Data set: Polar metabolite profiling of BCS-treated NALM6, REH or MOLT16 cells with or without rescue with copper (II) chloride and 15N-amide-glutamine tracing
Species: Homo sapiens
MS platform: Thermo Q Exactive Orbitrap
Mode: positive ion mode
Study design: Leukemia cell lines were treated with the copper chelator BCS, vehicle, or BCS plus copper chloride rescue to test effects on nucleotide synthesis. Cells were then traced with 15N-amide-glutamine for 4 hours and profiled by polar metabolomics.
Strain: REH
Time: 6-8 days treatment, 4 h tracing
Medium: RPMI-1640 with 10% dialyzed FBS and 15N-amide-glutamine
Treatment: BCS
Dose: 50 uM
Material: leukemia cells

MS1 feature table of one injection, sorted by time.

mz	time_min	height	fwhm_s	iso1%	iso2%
212.055	9.03	1.2e5	20	-	-
123.100	9.03	1.1e5	20	-	-
663.452	9.03	1.1e5	9	-	-
130.159	9.03	1.1e5	15	-	-
686.093	9.06	3.6e5	9	-	-
164.067	9.06	2.7e5	15	-	-
433.107	9.06	1.9e5	15	-	-
276.195	9.06	1.3e5	25	-	-
190.050	9.06	9.2e4	10	-	-
196.061	9.06	8.1e4	10	-	-
179.064	9.08	1.9e5	28	-	-
169.986	9.08	1.5e5	6	-	-
331.149	9.08	1.4e5	10	-	-
212.165	9.08	1.4e5	18	-	-
338.131	9.08	1.0e5	6	-	-
130.039	9.08	9.8e4	6	-	-
136.062	9.11	8.9e5	15	-	-
123.055	9.11	7.9e5	19	-	-
332.560	9.11	6.3e5	10	36	-
437.091	9.11	5.3e5	26	-	-
73.790	9.11	5.3e5	10	-	-
230.186	9.11	2.9e5	16	-	-
136.112	9.11	2.3e5	23	-	-
73.789	9.11	2.0e5	15	-	-
329.004	9.11	1.1e5	17	-	-
789.125	9.13	5.1e5	9	43	-
295.138	9.13	4.4e5	9	-	-
374.129	9.13	3.3e5	15	-	-
101.071	9.16	6.1e5	17	-	-
167.049	9.18	9.8e5	13	-	-
148.024	9.18	9.1e5	16	-	-
130.010	9.18	8.2e5	17	-	-
131.042	9.18	7.4e5	10	-	-
501.066	9.18	6.9e5	12	-	-
523.048	9.18	6.1e5	10	-	-
131.056	9.18	5.3e5	7	-	-
773.070	9.18	5.3e5	10	-	-
108.011	9.18	4.5e5	13	-	-
126.017	9.18	4.2e5	13	-	-
183.040	9.18	4.2e5	23	-	-
126.026	9.18	2.9e5	12	-	-
127.020	9.18	2.8e5	15	-	-
131.007	9.18	2.3e5	20	-	-
126.060	9.18	2.2e5	10	-	-
131.039	9.18	1.6e5	15	-	-
75.031	9.18	1.4e5	7	-	-
318.092	9.18	1.4e5	22	-	-
140.082	9.20	5.9e5	13	-	-
137.082	9.20	3.3e5	12	-	-
398.031	9.23	7.1e5	10	-	-
236.076	9.23	5.6e5	15	-	-
127.022	9.23	4.8e5	12	-	-
508.123	9.23	4.5e5	15	-	-
143.049	9.23	3.6e5	15	-	-
273.018	9.23	2.7e5	12	-	-
458.100	9.23	1.7e5	15	-	-
172.080	9.25	7.3e5	17	-	-
85.052	9.25	5.9e5	15	-	-
348.138	9.25	4.7e5	15	-	-
243.097	9.25	4.3e5	22	-	-
253.032	9.25	2.2e5	9	-	-
80.049	9.25	2.2e5	16	-	-
73.028	9.25	1.8e5	9	-	-
394.077	9.28	6.6e5	23	-	-
202.071	9.28	6.5e5	15	-	-
261.107	9.28	3.0e5	10	-	-
611.082	9.28	2.8e5	12	-	-
103.052	9.28	1.3e5	12	-	-
486.071	9.30	7.2e5	19	18	-
144.982	9.30	6.1e5	12	-	-
148.085	9.30	5.9e5	10	-	-
130.059	9.30	4.5e5	17	-	-
626.975	9.30	2.6e5	13	-	-
205.082	9.30	2.0e5	22	-	-
84.041	9.30	1.4e5	7	-	-
117.102	9.30	1.3e5	7	-	-
507.127	9.30	1.2e5	12	-	-
360.148	9.32	4.3e5	17	-	-
363.061	9.32	2.8e5	17	-	-
351.054	9.32	2.2e5	10	-	-
633.064	9.32	1.8e5	12	-	-
74.024	9.35	9.6e5	7	-	-
178.109	9.35	6.2e5	7	-	-
368.080	9.35	5.5e5	16	-	-
416.066	9.35	3.5e5	22	-	-
202.109	9.35	3.4e5	6	-	-
166.109	9.35	3.1e5	6	-	-
222.061	9.35	3.1e5	23	-	-
458.086	9.35	2.6e5	16	-	-
376.041	9.35	2.5e5	17	-	-
197.104	9.35	2.4e5	20	-	-
267.060	9.35	2.2e5	10	-	-
290.086	9.35	2.1e5	17	-	-
370.096	9.35	2.1e5	10	-	-
296.050	9.35	1.7e5	12	-	-
474.081	9.35	1.5e5	19	-	-
150.128	9.35	1.5e5	16	-	-
179.093	9.37	8.7e5	7	-	-
196.120	9.37	7.2e5	7	-	-
163.098	9.37	7.1e5	6	-	-
153.077	9.37	4.2e5	9	-	-
167.093	9.37	3.1e5	13	-	-
344.072	9.37	2.7e5	20	-	-
494.114	9.37	2.7e5	12	-	-
367.003	9.37	1.6e5	25	-	-
485.075	9.37	1.5e5	15	-	-
81.045	9.40	8.7e5	7	-	-
137.082	9.40	6.5e5	9	-	-
85.041	9.40	6.1e5	17	-	-
99.055	9.40	3.3e5	6	-	-
111.067	9.40	2.6e5	9	-	-
179.045	9.42	4.8e5	13	-	-
492.114	9.42	3.7e5	13	-	-
312.091	9.42	2.6e5	19	-	-
273.071	9.42	2.2e5	20	-	-
291.081	9.45	8.7e5	16	-	-
134.058	9.45	8.6e5	7	-	-
276.998	9.45	8.1e5	15	-	-
227.066	9.45	8.1e5	13	-	-
377.086	9.45	8.0e5	7	-	-
158.154	9.45	7.9e5	13	-	-
136.061	9.45	7.4e5	13	-	-
178.043	9.45	7.2e5	19	-	-
447.104	9.45	7.1e5	7	-	-
429.058	9.45	6.9e5	9	32	-
157.061	9.45	6.9e5	19	-	-
365.103	9.45	6.9e5	19	-	-
221.077	9.45	6.2e5	12	-	-
197.056	9.45	5.8e5	10	-	-
237.006	9.45	5.6e5	16	-	-
551.074	9.45	5.2e5	17	33	-
666.130	9.45	4.9e5	12	-	-
433.107	9.45	4.8e5	16	-	-
743.087	9.45	4.8e5	13	-	-
255.016	9.45	4.7e5	7	-	-
304.065	9.45	4.5e5	10	-	-
363.113	9.45	4.0e5	15	-	-
365.081	9.45	3.7e5	15	-	-
311.050	9.45	3.5e5	15	-	-
270.053	9.45	3.4e5	16	-	-
113.023	9.45	3.1e5	25	-	-
234.060	9.45	3.0e5	20	-	-
567.050	9.45	3.0e5	19	-	-
209.056	9.45	2.9e5	10	-	-
264.084	9.45	2.9e5	10	-	-
258.053	9.45	2.7e5	16	-	-
379.135	9.45	2.5e5	17	-	-
320.059	9.45	2.4e5	16	-	-
272.087	9.45	2.2e5	7	-	-
229.081	9.45	2.2e5	15	-	-
391.017	9.45	2.1e5	9	-	-
334.123	9.45	2.1e5	12	-	-
230.065	9.45	2.1e5	17	-	-
235.092	9.45	1.9e5	16	-	-
393.081	9.45	1.8e5	17	-	-
344.096	9.45	1.8e5	26	-	-
384.088	9.45	1.8e5	9	-	-
317.096	9.45	1.8e5	44	-	-
304.112	9.45	1.6e5	15	-	-
211.072	9.45	1.6e5	10	-	-
181.061	9.45	1.6e5	15	-	-
351.102	9.45	1.6e5	17	-	-
151.050	9.45	1.5e5	9	-	-
387.102	9.45	1.4e5	12	-	-
70.029	9.45	1.4e5	12	-	-
399.011	9.47	9.4e5	9	20	-
178.071	9.47	8.9e5	9	-	-
537.042	9.47	8.7e5	31	21	-
375.039	9.47	8.7e5	22	-	-
303.081	9.47	8.6e5	9	-	-
172.061	9.47	8.6e5	13	-	-
364.097	9.47	8.2e5	9	-	-
206.066	9.47	8.0e5	9	-	-
88.039	9.47	7.4e5	15	-	-
264.070	9.47	7.1e5	9	-	-
351.042	9.47	7.1e5	10	-	-
173.056	9.47	7.0e5	10	-	-
296.096	9.47	6.9e5	10	-	-
86.060	9.47	6.8e5	10	-	-
160.061	9.47	6.7e5	10	-	-
316.063	9.47	6.7e5	9	-	-
87.044	9.47	6.6e5	7	-	-
364.123	9.47	6.5e5	13	-	-
230.027	9.47	5.5e5	10	-	-
393.102	9.47	5.2e5	13	-	-
212.053	9.47	4.9e5	6	-	-
266.086	9.47	4.7e5	9	-	-
214.032	9.47	4.6e5	10	-	-
345.042	9.47	4.5e5	7	-	-
301.051	9.47	4.5e5	7	-	-
164.056	9.47	4.4e5	7	-	-
249.071	9.47	4.3e5	7	-	-
248.076	9.47	4.2e5	19	-	-
324.091	9.47	4.2e5	13	-	-
306.081	9.47	4.2e5	9	-	-
213.087	9.47	3.6e5	9	-	-
155.045	9.47	3.4e5	16	-	-
176.056	9.47	3.4e5	9	-	-
433.091	9.47	3.3e5	15	-	-
323.107	9.47	3.2e5	22	-	-
195.077	9.47	3.2e5	10	-	-
350.118	9.47	3.2e5	10	-	-
318.080	9.47	3.1e5	12	-	-
217.082	9.47	3.1e5	7	-	-
398.015	9.47	3.0e5	10	-	-
142.050	9.47	3.0e5	19	-	-
127.039	9.47	2.9e5	26	-	-
248.123	9.47	2.9e5	17	-	-
259.092	9.47	2.9e5	20	-	-
319.062	9.47	2.8e5	9	-	-
222.097	9.47	2.7e5	17	-	-
352.086	9.47	2.7e5	17	-	-
189.051	9.47	2.6e5	7	-	-
385.068	9.47	2.6e5	12	-	-
435.018	9.47	2.5e5	13	-	-
262.102	9.47	2.4e5	16	-	-
261.071	9.47	2.4e5	7	-	-
461.015	9.47	2.4e5	12	-	-
246.060	9.47	2.3e5	16	-	-
134.045	9.47	2.3e5	9	-	-
552.101	9.47	2.3e5	12	-	-
140.034	9.47	2.1e5	23	-	-
234.097	9.47	2.1e5	70	-	-
267.118	9.47	1.9e5	15	-	-
508.053	9.47	1.9e5	19	-	-
305.049	9.47	1.9e5	13	-	-
187.024	9.47	1.8e5	9	-	-
167.045	9.47	1.8e5	20	-	-
455.075	9.47	1.8e5	9	-	-
342.101	9.47	1.8e5	13	-	-
349.086	9.47	1.7e5	12	-	-
111.008	9.47	1.6e5	17	-	-
354.101	9.47	1.5e5	7	-	-
449.104	9.47	1.5e5	12	-	-
346.061	9.47	1.5e5	12	-	-
417.043	9.47	1.4e5	13	-	-
375.101	9.47	1.3e5	10	-	-
100.076	9.47	1.3e5	9	-	-
290.097	9.49	9.7e5	12	-	-
249.118	9.49	8.3e5	15	-	-
391.097	9.49	7.9e5	15	-	-
213.049	9.49	5.4e5	7	-	-
340.086	9.49	5.2e5	12	-	-
148.085	9.49	4.4e5	9	-	-
281.061	9.49	4.0e5	16	-	-
693.131	9.49	3.7e5	17	-	-
320.107	9.49	3.3e5	13	-	-
381.112	9.49	2.9e5	20	-	-
274.091	9.49	2.7e5	20	-	-
308.096	9.49	2.7e5	19	-	-
181.097	9.49	2.7e5	26	-	-
201.087	9.49	2.6e5	16	-	-
233.026	9.49	2.6e5	7	-	-
430.090	9.49	2.6e5	44	-	-
285.069	9.49	2.3e5	9	-	-
101.017	9.49	2.1e5	13	-	-
323.059	9.49	1.8e5	13	-	-
124.063	9.49	1.7e5	7	-	-
364.134	9.49	1.6e5	6	-	-
240.107	9.49	1.4e5	9	-	-
148.052	9.52	8.5e5	13	-	-
232.092	9.52	4.9e5	13	-	-
369.052	9.52	4.8e5	10	-	-
332.077	9.52	2.6e5	6	-	-
126.055	9.52	2.6e5	12	-	-
315.080	9.52	2.5e5	19	-	-
358.123	9.52	1.5e5	19	-	-
175.072	9.54	8.8e5	10	-	-
227.103	9.54	3.1e5	17	-	-
371.040	9.54	3.0e5	17	-	-
203.103	9.54	2.5e5	17	-	-
170.097	9.54	2.0e5	38	-	-
333.176	9.54	2.0e5	9	-	-
479.130	9.54	1.3e5	9	-	-
338.118	9.57	9.5e5	10	-	-
302.097	9.57	9.2e5	17	-	-
100.112	9.57	6.8e5	26	-	-
148.042	9.57	4.7e5	13	-	-
130.035	9.57	2.4e5	10	-	-
80.050	9.57	2.0e5	15	-	-
441.161	9.57	1.6e5	15	-	-
184.061	9.59	6.0e5	9	-	-
368.089	9.59	2.9e5	10	-	-
170.044	9.59	2.5e5	17	-	-
132.057	9.59	2.1e5	19	-	-
179.064	9.59	2.0e5	54	-	-
120.044	9.59	1.4e5	12	-	-
115.039	9.59	1.2e5	23	-	-
75.055	9.59	1.0e5	16	-	-
265.111	9.62	6.6e5	33	-	-
85.028	9.62	6.1e5	19	-	-
136.040	9.62	2.9e5	28	-	-
122.071	9.62	2.8e5	38	-	-
86.096	9.62	2.6e5	7	-	-
89.055	9.62	2.5e5	16	-	-
153.071	9.62	2.4e5	13	-	-
241.081	9.62	1.7e5	25	-	-
132.102	9.62	1.6e5	17	-	-
103.052	9.62	1.4e5	15	-	-
156.042	9.64	8.2e5	15	-	-
96.044	9.64	6.3e5	20	-	-
516.153	9.64	5.6e5	12	-	-
98.984	9.64	5.5e5	9	-	-
238.045	9.64	5.3e5	10	-	-
130.090	9.64	3.9e5	13	-	-
146.165	9.64	3.4e5	26	-	-
222.029	9.64	3.4e5	13	-	-
126.055	9.64	3.3e5	17	-	-
317.081	9.64	2.8e5	10	-	-
384.113	9.64	2.6e5	12	-	-
136.112	9.64	2.5e5	26	-	-
173.201	9.64	2.4e5	29	-	-
386.107	9.64	2.3e5	12	-	-
79.043	9.64	2.2e5	12	-	-
298.038	9.64	1.9e5	23	-	-
380.166	9.64	1.8e5	76	-	-
189.087	9.64	1.6e5	29	-	-
185.071	9.66	9.9e5	16	-	-
110.057	9.66	8.2e5	15	-	-
295.112	9.66	5.5e5	19	-	-
538.135	9.66	4.6e5	13	-	-
198.052	9.66	4.0e5	13	-	-
75.031	9.66	2.4e5	10	-	-
71.073	9.66	1.8e5	20	-	-
461.358	9.66	1.7e5	35	-	-
158.165	9.66	1.5e5	45	-	-
103.063	9.66	1.3e5	10	-	-
237.108	9.69	3.8e5	19	-	-
340.026	9.69	2.7e5	9	-	-
289.102	9.69	2.4e5	97	-	-
410.072	9.69	2.2e5	15	-	-
90.091	9.69	2.0e5	44	-	-
433.330	9.69	1.6e5	10	-	-
184.087	9.71	3.6e5	10	-	-
184.057	9.71	3.2e5	16	-	-
604.061	9.71	2.7e5	7	-	-
446.068	9.71	2.3e5	17	-	-
150.128	9.71	1.9e5	7	-	-
145.069	9.71	1.8e5	23	-	-
145.050	9.71	1.5e5	10	-	-
181.090	9.74	5.4e5	19	-	-
298.096	9.74	3.3e5	12	-	-
197.092	9.74	2.4e5	39	-	-
300.090	9.74	1.5e5	12	-	-
247.139	9.74	1.4e5	9	-	-
156.066	9.74	1.4e5	13	-	-
710.113	9.76	6.3e5	7	-	-
195.123	9.76	2.7e5	535	-	-
186.053	9.76	2.1e5	12	-	-
247.092	9.79	9.5e5	6	-	-
116.071	9.79	8.0e5	6	-	-
159.077	9.79	3.5e5	13	-	-
335.090	9.79	2.3e5	12	-	-
232.042	9.79	2.2e5	9	-	-
276.195	9.79	1.5e5	32	-	-
285.118	9.79	1.2e5	7	-	-
345.104	9.81	6.6e5	12	-	-
420.318	9.81	1.5e5	31	-	-
128.144	9.81	9.0e4	6	-	-
76.459	9.81	8.7e4	7	-	-
136.061	9.83	6.1e5	13	-	-
280.101	9.83	4.6e5	32	-	-
176.103	9.83	4.1e5	15	-	-
584.145	9.83	3.1e5	25	-	-
837.140	9.83	2.6e5	15	-	-
309.226	9.83	1.8e5	45	-	-
288.118	9.83	1.7e5	29	-	-
290.240	9.83	9.1e4	12	-	-
134.045	9.86	9.9e5	13	-	-
92.047	9.86	2.6e5	9	-	-
262.091	9.86	2.5e5	33	-	-
137.071	9.86	1.1e5	10	-	-
184.067	9.88	8.2e5	15	-	-
336.139	9.88	4.8e5	13	-	-
560.077	9.88	3.6e5	12	-	-
543.027	9.88	3.1e5	17	-	-
340.988	9.88	2.6e5	13	-	-
311.050	9.88	2.0e5	13	-	-
475.094	9.88	1.9e5	17	-	-
199.144	9.88	1.6e5	33	-	-
174.076	9.88	1.3e5	29	-	-
261.060	9.88	1.3e5	19	-	-
163.112	9.88	1.2e5	42	-	-
112.125	9.88	9.1e4	6	-	-
376.097	9.91	7.5e5	15	18	-
376.025	9.91	5.8e5	12	-	-
437.091	9.91	5.0e5	22	-	-
272.999	9.91	3.6e5	12	-	-
378.149	9.91	3.1e5	20	-	-
250.998	9.91	2.6e5	15	-	-
431.074	9.91	2.2e5	19	-	-
444.379	9.91	2.1e5	39	-	-
309.078	9.91	1.6e5	9	-	-
983.138	9.91	1.4e5	12	-	-
84.046	9.91	1.3e5	12	-	-
328.123	9.91	1.2e5	9	-	-
170.118	9.91	1.2e5	16	-	-
194.118	9.91	1.1e5	19	-	-
208.082	9.91	1.1e5	12	-	-
981.139	9.93	6.4e5	16	-	-
